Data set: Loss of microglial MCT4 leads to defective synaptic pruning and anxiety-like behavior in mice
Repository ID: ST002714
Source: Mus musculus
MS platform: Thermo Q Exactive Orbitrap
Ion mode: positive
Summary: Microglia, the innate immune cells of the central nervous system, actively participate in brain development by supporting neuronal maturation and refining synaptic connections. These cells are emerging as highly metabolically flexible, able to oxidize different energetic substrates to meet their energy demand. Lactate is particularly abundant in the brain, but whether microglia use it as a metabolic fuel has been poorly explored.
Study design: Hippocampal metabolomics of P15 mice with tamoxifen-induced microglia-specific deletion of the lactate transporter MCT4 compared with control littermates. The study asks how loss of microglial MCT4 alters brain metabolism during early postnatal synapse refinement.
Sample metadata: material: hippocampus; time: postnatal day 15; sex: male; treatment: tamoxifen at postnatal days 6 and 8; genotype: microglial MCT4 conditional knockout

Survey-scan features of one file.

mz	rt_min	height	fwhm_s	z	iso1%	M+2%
104.107	0.65	1.4e8	1	1	6	-
163.978	0.65	2.1e7	2	1	2	6
106.050	0.65	1.2e7	2	1	4	-
137.071	0.65	6.7e6	2	-	-	-
76.039	0.65	5.9e6	2	1	2	-
398.033	0.65	4.0e6	2	1	6	12
414.008	0.65	2.7e6	1	-	-	-
206.055	0.65	2.3e6	2	-	-	-
280.092	0.65	2.2e6	1	-	-	-
293.145	0.65	1.6e6	1	-	-	-
273.018	0.65	1.4e6	2	-	-	-
133.061	0.65	1.2e6	2	-	-	-
170.093	0.65	9.8e5	3	-	-	-
231.065	0.65	9.0e5	1	-	-	-
289.023	0.65	8.0e5	3	-	-	-
104.071	0.66	1.6e8	1	1	4	-
130.050	0.66	1.6e8	2	1	5	1
147.077	0.66	1.5e8	2	1	5	-
126.022	0.66	6.9e7	3	1	2	4
184.074	0.66	4.0e7	2	1	5	-
90.055	0.66	2.8e7	2	1	3	-
134.045	0.66	2.1e7	3	1	5	-
258.110	0.66	2.1e7	1	1	7	-
84.045	0.66	1.9e7	2	1	4	-
120.066	0.66	1.0e7	1	-	-	-
142.027	0.66	7.3e6	5	-	-	-
523.105	0.66	5.5e6	2	1	11	-
251.037	0.66	4.1e6	2	-	-	-
118.061	0.66	3.7e6	2	-	-	-
88.039	0.66	2.7e6	5	-	-	-
539.022	0.66	2.6e6	1	-	-	-
523.048	0.66	2.5e6	2	-	-	-
69.034	0.66	2.3e6	1	-	-	-
648.119	0.66	2.0e6	2	-	-	-
176.103	0.66	2.0e6	2	-	-	-
773.078	0.66	1.9e6	1	-	-	-
267.041	0.66	1.7e6	2	-	-	-
159.077	0.66	1.7e6	2	-	-	-
259.060	0.66	1.7e6	2	-	-	-
101.071	0.66	1.6e6	2	-	-	-
131.501	0.66	1.4e6	3	-	-	-
87.064	0.66	1.3e6	1	-	-	-
517.070	0.66	1.3e6	2	-	-	-
88.048	0.66	1.2e6	1	-	-	-
295.114	0.66	1.1e6	1	-	-	-
203.151	0.66	1.1e6	1	-	-	-
110.027	0.66	1.0e6	2	-	-	-
429.971	0.66	1.0e6	2	-	-	-
171.077	0.66	1.0e6	2	-	-	-
522.121	0.66	9.8e5	1	-	-	-
216.063	0.66	9.6e5	2	-	-	-
398.090	0.66	9.3e5	1	-	-	-
392.056	0.66	8.3e5	2	-	-	-
148.061	0.66	2.3e8	2	1	5	1
162.113	0.66	7.0e7	2	1	7	-
273.075	0.66	4.5e6	2	1	7	-
220.968	0.66	1.9e6	3	-	-	-
186.017	0.66	1.5e6	2	-	-	-
149.058	0.66	8.7e5	2	-	-	-
118.086	0.67	1.9e7	2	1	6	-
114.066	0.67	1.2e7	2	1	6	-
129.066	0.67	3.8e6	2	-	-	-
249.156	0.67	3.6e6	1	-	-	-
170.043	0.67	1.5e6	3	-	-	-
324.059	0.67	1.3e6	3	-	-	-
315.142	0.67	1.1e6	1	-	-	-
157.061	0.67	1.0e6	1	-	-	-
191.103	0.67	9.4e5	1	-	-	-
132.077	0.67	2.9e9	2	1	4	-
263.146	0.67	9.7e6	1	1	7	-
74.060	0.67	4.3e6	2	-	-	-
170.033	0.67	3.7e6	1	-	-	-
154.059	0.67	2.7e6	2	-	-	-
87.079	0.67	1.9e6	1	-	-	-
136.049	0.67	1.7e6	2	-	-	-
116.071	0.68	3.2e7	2	1	5	-
70.065	0.68	1.8e6	1	-	-	-
310.113	0.68	1.2e6	2	-	-	-
144.066	0.68	8.7e5	1	-	-	-
98.984	0.68	2.2e6	1	-	-	-
332.095	0.68	9.4e5	2	-	-	-
348.070	0.69	3.6e7	2	1	10	2
244.093	0.69	3.0e6	1	-	-	-
112.051	0.69	1.7e6	2	-	-	-
370.052	0.69	1.6e6	1	-	-	-
386.026	0.69	7.9e5	1	-	-	-
74.097	0.69	3.2e6	1	-	-	-
247.042	0.69	2.8e6	3	-	-	-
263.016	0.69	1.3e6	2	-	-	-
325.043	0.69	8.0e5	6	-	-	-
204.123	0.70	8.1e7	1	1	9	-
160.133	0.70	2.2e7	1	1	8	-
146.093	0.70	7.9e6	1	1	5	7
349.055	0.70	6.0e6	3	1	11	-
192.160	0.70	3.7e6	1	1	9	-
268.104	0.70	2.4e6	1	-	-	-
136.062	0.70	2.2e6	2	-	-	-
349.118	0.70	1.9e6	1	-	-	-
364.065	0.70	1.8e6	3	-	-	-
615.175	0.70	1.8e6	1	-	-	-
576.172	0.70	1.5e6	1	-	-	-
277.103	0.70	1.0e6	2	-	-	-
371.037	0.70	1.0e6	10	-	-	-
656.138	0.70	9.8e5	1	-	-	-
284.099	0.70	9.0e5	1	-	-	-
433.106	0.70	9.0e5	1	-	-	-
308.091	0.70	1.5e8	1	1	11	4
137.046	0.70	7.0e7	1	1	5	2
123.055	0.70	5.9e7	1	1	6	-
83.060	0.70	1.9e7	5	-	-	-
176.056	0.70	1.5e7	3	1	6	1
182.081	0.70	1.4e7	1	1	8	-
150.059	0.70	1.1e7	1	1	5	-
330.073	0.70	7.3e6	2	1	10	4
177.040	0.70	6.3e6	1	1	7	19
269.088	0.70	6.2e6	1	1	11	-
72.081	0.70	4.9e6	1	-	-	-
84.044	0.70	3.9e6	2	-	-	-
158.045	0.70	3.8e6	3	-	-	-
136.076	0.70	3.6e6	1	-	-	-
346.047	0.70	3.5e6	1	1	13	-
130.087	0.70	3.3e6	2	-	-	-
241.155	0.70	3.3e6	1	1	13	-
165.055	0.70	2.8e6	1	1	9	-
133.032	0.70	2.7e6	2	-	-	-
248.149	0.70	1.9e6	1	-	-	-
194.118	0.70	1.9e6	1	-	-	-
141.018	0.70	1.6e6	1	-	-	-
146.027	0.70	1.5e6	3	-	-	-
291.070	0.70	1.5e6	2	-	-	-
214.011	0.70	1.4e6	2	1	12	-
307.044	0.70	1.2e6	2	-	-	-
125.987	0.70	1.2e6	3	-	-	-
229.155	0.70	1.2e6	1	-	-	-
149.024	0.70	1.2e6	4	-	-	-
271.985	0.70	9.6e5	3	-	-	-
129.018	0.70	9.3e5	2	-	-	-
113.035	0.70	9.2e5	2	-	-	-
104.053	0.70	9.2e5	1	-	-	-
159.028	0.70	8.5e5	2	-	-	-
233.059	0.70	8.2e5	1	-	-	-
313.012	0.70	8.0e5	3	-	-	-
261.058	0.71	1.0e6	4	-	-	-
98.984	0.72	5.6e6	8	-	-	-
81.521	0.72	3.0e6	2	-	-	-
76.039	0.72	2.3e6	68	-	-	-
86.097	0.72	1.8e6	3	-	-	-
140.011	0.72	8.7e5	5	-	-	-
172.957	0.73	4.2e6	3	1	4	29
102.034	0.73	1.4e7	2	-	-	-
98.512	0.73	1.1e7	3	-	-	-
83.060	0.74	1.7e7	2	-	-	-
132.102	0.74	5.7e6	3	1	6	-
127.980	0.74	4.3e6	6	-	-	-
169.006	0.74	2.3e6	4	-	-	-
145.990	0.74	1.9e6	6	-	-	-
218.984	0.74	1.2e6	7	-	-	-
90.526	0.74	7.4e6	4	-	-	-
89.507	0.75	4.0e6	3	-	-	-
102.034	0.76	1.5e7	2	-	-	-
98.512	0.76	1.3e7	1	-	-	-
81.521	0.76	3.1e6	3	-	-	-
234.957	0.76	2.5e6	9	-	-	-
110.522	0.76	1.6e6	5	-	-	-
97.534	0.76	1.2e6	5	-	-	-
141.959	0.76	3.6e6	5	-	-	-
105.520	0.76	1.0e6	6	-	-	-
193.930	0.76	9.1e5	47	-	-	-
81.521	0.78	2.6e6	4	-	-	-
98.512	0.80	1.3e7	3	-	-	-
90.526	0.81	8.5e6	5	-	-	-
83.060	0.82	1.2e7	6	-	-	-
110.522	0.82	1.2e6	2	-	-	-
307.083	0.82	1.2e6	3	2	23	-
198.037	0.84	1.2e7	3	1	5	1
113.964	0.84	1.1e7	8	-	-	-
227.011	0.84	3.5e6	3	1	7	3
158.045	0.84	3.5e6	3	1	6	-
271.001	0.84	1.8e6	3	1	8	-
150.059	0.84	1.5e6	3	1	5	-
137.024	0.84	1.2e6	3	-	-	-
159.028	0.84	9.5e5	3	-	-	-
177.059	0.84	8.3e5	3	1	13	-
148.532	0.84	1.7e6	3	-	-	-
182.081	0.86	1.6e6	7	-	-	-
89.507	0.86	3.4e6	2	-	-	-
81.521	0.86	2.6e6	2	-	-	-
90.526	0.87	9.9e6	3	-	-	-
113.964	0.89	1.5e7	3	-	-	-
102.034	0.89	1.4e7	3	-	-	-
98.512	0.90	1.6e7	1	-	-	-
90.526	0.90	1.2e7	3	-	-	-
159.969	0.90	2.6e6	10	-	-	-
98.512	0.91	1.7e7	1	-	-	-
89.507	0.91	4.1e6	2	-	-	-
83.060	0.92	1.0e7	5	-	-	-
81.521	0.93	2.9e6	2	-	-	-
81.521	0.94	3.3e6	1	-	-	-
159.969	0.94	2.8e6	3	-	-	-
113.964	0.94	1.6e7	3	-	-	-
141.959	0.94	5.3e6	15	-	-	-
98.512	0.95	1.8e7	4	-	-	-
305.098	0.95	2.5e6	4	1	11	3
327.080	0.95	1.2e6	3	1	11	-
269.088	0.95	1.4e6	3	1	10	-
291.070	0.96	1.3e6	3	1	12	-
98.512	0.98	1.8e7	1	-	-	-
132.102	0.98	3.7e6	6	1	6	-
86.097	0.98	8.9e5	6	1	5	-
102.034	0.99	1.7e7	7	-	-	-
89.507	0.99	4.0e6	3	-	-	-
70.013	1.02	1.3e6	20	-	-	-
98.512	1.02	2.0e7	3	-	-	-
102.034	1.02	2.0e7	6	-	-	-
113.964	1.02	1.7e7	6	-	-	-
90.526	1.02	1.3e7	8	-	-	-
89.507	1.02	5.0e6	4	-	-	-
81.521	1.02	4.0e6	9	-	-	-
97.992	1.02	2.4e6	26	-	-	-
89.507	1.04	4.6e6	2	-	-	-
111.039	1.04	2.4e6	10	-	-	-
98.512	1.07	1.9e7	1	-	-	-
83.060	1.07	1.3e7	3	-	-	-
89.507	1.07	5.1e6	3	-	-	-
109.023	1.07	1.7e6	14	1	4	-
83.060	1.09	1.2e7	3	-	-	-
170.097	1.09	1.3e6	75	-	-	-
98.512	1.11	2.0e7	5	-	-	-
70.013	1.12	1.3e6	11	-	-	-
81.521	1.12	3.6e6	2	-	-	-
89.507	1.13	5.1e6	2	-	-	-
102.034	1.13	2.1e7	4	-	-	-
113.964	1.14	1.6e7	2	-	-	-
166.086	1.14	2.8e6	18	1	9	-
159.969	1.14	2.2e6	2	-	-	-
81.521	1.14	4.5e6	1	-	-	-
120.081	1.14	2.5e6	18	1	8	-
83.061	1.15	1.4e7	1	-	-	-
109.023	1.15	2.1e6	5	-	-	-
90.526	1.16	1.3e7	5	-	-	-
99.014	1.16	1.3e6	60	-	-	-
98.512	1.17	2.0e7	4	-	-	-
83.060	1.18	1.6e7	5	-	-	-
89.507	1.18	6.0e6	3	-	-	-
81.521	1.18	4.3e6	6	-	-	-
125.986	1.18	3.9e6	53	-	-	-
111.020	1.18	1.9e6	38	1	3	-
143.040	1.18	1.8e6	18	-	-	-
111.039	1.19	2.7e6	17	-	-	-
102.034	1.20	2.3e7	10	-	-	-
97.991	1.20	2.6e6	29	-	-	-
109.023	1.20	2.0e6	11	1	2	5
90.526	1.21	1.3e7	2	-	-	-
139.018	1.21	3.1e6	20	1	4	-
113.964	1.21	1.8e7	12	-	-	-
167.013	1.21	5.5e6	37	1	5	-
102.536	1.21	1.9e6	29	-	-	-
158.003	1.21	1.3e6	43	-	-	-
89.507	1.22	5.5e6	8	-	-	-
98.512	1.22	2.0e7	5	-	-	-
83.060	1.23	1.2e7	1	-	-	-
159.969	1.27	2.7e6	8	-	-	-
90.526	1.28	1.3e7	2	-	-	-
81.521	1.28	3.8e6	7	-	-	-
90.526	1.32	1.3e7	2	-	-	-
70.013	1.32	1.4e6	6	-	-	-
159.969	1.35	3.6e6	7	-	-	-
102.034	1.35	1.4e7	4	-	-	-
79.018	1.36	2.8e6	32	-	-	-
83.060	1.38	8.1e6	2	-	-	-
99.531	1.38	2.9e6	55	-	-	-
113.964	1.39	1.8e7	2	-	-	-
88.023	1.39	8.7e5	19	-	-	-
113.964	1.41	1.9e7	1	1	2	-
159.969	1.41	3.9e6	1	1	3	-
141.959	1.41	6.7e6	40	1	3	-
91.028	1.41	9.2e5	57	-	-	-
90.526	1.42	1.4e7	3	-	-	-
131.974	1.42	6.8e6	41	-	-	-
89.507	1.42	4.8e6	4	-	-	-
120.024	1.42	1.1e6	48	-	-	-
102.034	1.42	1.8e7	5	-	-	-
83.060	1.42	1.2e7	5	-	-	-
81.521	1.42	3.9e6	4	-	-	-
159.969	1.42	3.8e6	4	1	3	-
143.997	1.42	2.2e6	24	1	4	-
89.507	1.45	4.6e6	3	-	-	-
70.013	1.45	1.4e6	10	-	-	-
158.962	1.45	1.3e6	43	-	-	-
113.964	1.46	1.8e7	5	-	-	-
98.512	1.48	2.1e7	11	1	0	-
89.507	1.48	5.1e6	7	-	-	-
81.521	1.48	3.5e6	4	-	-	-
83.060	1.49	9.6e6	2	-	-	-
102.034	1.50	1.6e7	4	-	-	-
90.526	1.50	1.2e7	4	-	-	-
102.034	1.54	1.4e7	2	-	-	-
90.526	1.54	1.1e7	4	-	-	-
97.515	1.55	1.4e6	60	-	-	-
102.034	1.55	1.5e7	3	-	-	-
98.512	1.57	2.0e7	9	-	-	-
113.964	1.57	2.0e7	12	1	2	-
182.985	1.57	1.6e7	58	-	-	-
131.974	1.57	7.0e6	13	-	-	-
89.507	1.57	5.0e6	6	-	-	-
159.969	1.57	3.7e6	10	-	-	-
81.521	1.57	3.2e6	7	-	-	-
143.997	1.57	1.8e6	7	-	-	-
83.061	1.58	6.3e6	2	-	-	-
102.034	1.62	1.5e7	4	-	-	-
83.060	1.62	1.3e7	3	-	-	-
90.526	1.62	9.9e6	3	-	-	-
111.968	1.62	1.0e6	56	-	-	-
70.013	1.62	9.9e5	2	-	-	-
143.997	1.62	1.4e6	2	-	-	-
70.013	1.64	9.1e5	5	-	-	-
143.997	1.64	1.3e6	4	-	-	-
220.118	1.64	8.9e5	11	1	9	-
194.118	1.67	2.9e6	2	1	10	-
83.060	1.68	1.7e7	4	-	-	-
89.507	1.68	6.1e6	2	-	-	-
98.512	1.70	1.8e7	5	-	-	-
94.045	1.70	1.0e6	10	-	-	-
113.964	1.71	1.7e7	2	-	-	-
81.521	1.71	3.4e6	7	-	-	-
232.155	1.71	1.8e6	1	1	11	-
180.990	1.71	9.3e5	57	-	-	-
89.507	1.71	7.8e6	3	-	-	-
298.097	1.71	4.0e6	1	-	-	-
153.139	1.71	2.8e6	2	1	9	-
239.149	1.71	8.6e5	1	-	-	-
188.071	1.72	2.1e7	1	1	10	-
205.097	1.72	1.8e7	1	1	12	-
146.060	1.72	1.3e6	1	-	-	-
150.128	1.72	8.1e5	3	1	10	-
111.039	1.72	3.1e6	6	-	-	-
344.228	1.73	9.7e5	1	-	-	-
246.170	1.75	1.2e6	1	-	-	-
139.988	1.75	9.4e5	14	-	-	-
83.060	1.76	7.4e7	4	-	-	-
130.159	1.76	1.3e6	2	-	-	-
154.990	1.76	5.3e7	9	1	2	2
139.018	1.76	6.6e6	9	1	4	-
152.995	1.76	3.2e6	11	-	-	-
137.988	1.76	1.2e6	10	-	-	-
102.034	1.77	2.3e7	9	1	0	-
89.507	1.77	8.9e6	5	-	-	-
109.023	1.77	5.3e6	5	1	3	71
102.536	1.77	1.9e6	12	-	-	-
111.519	1.77	1.5e6	11	1	6	-
138.996	1.77	1.5e6	11	-	-	-
112.018	1.77	1.3e6	8	-	-	-
83.061	1.78	7.4e7	1	-	-	-
155.994	1.78	1.9e6	11	-	-	-
114.074	1.78	1.3e6	3	1	4	-
110.519	1.78	8.8e5	10	-	-	-
201.160	1.79	2.7e6	1	1	9	-
83.060	1.79	1.0e8	2	1	5	-
198.128	1.79	9.2e5	1	1	10	-
122.547	1.81	5.8e6	8	-	-	-
109.522	1.81	1.1e6	10	-	-	-
224.012	1.81	9.7e5	8	1	7	-
110.020	1.81	9.0e7	10	-	-	-
81.521	1.81	1.4e6	3	-	-	-
69.045	1.81	8.4e5	14	-	-	-
110.522	1.82	8.4e6	9	-	-	-
131.534	1.82	1.2e6	8	-	-	-
154.990	1.83	3.6e7	3	-	-	-
196.017	1.83	6.0e6	9	1	6	-
144.982	1.83	1.3e6	10	-	-	-
83.060	1.84	1.1e8	2	1	0	-
84.064	1.85	6.8e6	5	1	2	-
130.534	1.85	1.9e6	8	-	-	-
84.058	1.85	1.1e6	8	-	-	-
114.073	1.85	2.1e6	6	1	4	-
105.042	1.86	1.0e6	7	1	5	-
83.060	1.87	1.4e8	5	1	0	-
407.756	1.87	9.5e5	6	2	53	-
183.078	1.90	2.6e6	1	1	6	-
810.601	1.95	1.0e6	2	1	52	17
760.586	1.95	5.0e6	4	1	48	13
782.570	1.95	2.5e6	2	1	46	14
806.570	1.95	8.2e5	2	1	51	-
154.990	1.98	9.9e5	2	-	-	-
83.060	1.99	4.7e7	3	-	-	-
83.060	2.03	9.2e6	5	1	0	-
83.060	2.13	3.2e6	5	-	-	-
83.060	2.24	2.3e6	7	1	0	-
83.060	2.32	2.2e6	7	-	-	-
83.060	2.45	2.7e6	2	-	-	-
83.060	2.59	3.0e6	4	1	0	-
83.060	2.62	2.4e6	2	1	6	-
760.586	2.63	1.3e6	14	1	47	13
144.982	2.63	9.3e5	3	-	-	-
83.061	2.64	1.4e6	2	1	10	-
83.060	2.66	2.6e6	3	-	-	-
83.060	2.71	2.3e6	3	1	0	-
83.060	2.72	2.6e6	4	1	0	-
83.060	2.78	2.5e6	3	-	-	-
144.982	2.79	8.3e5	4	1	5	47
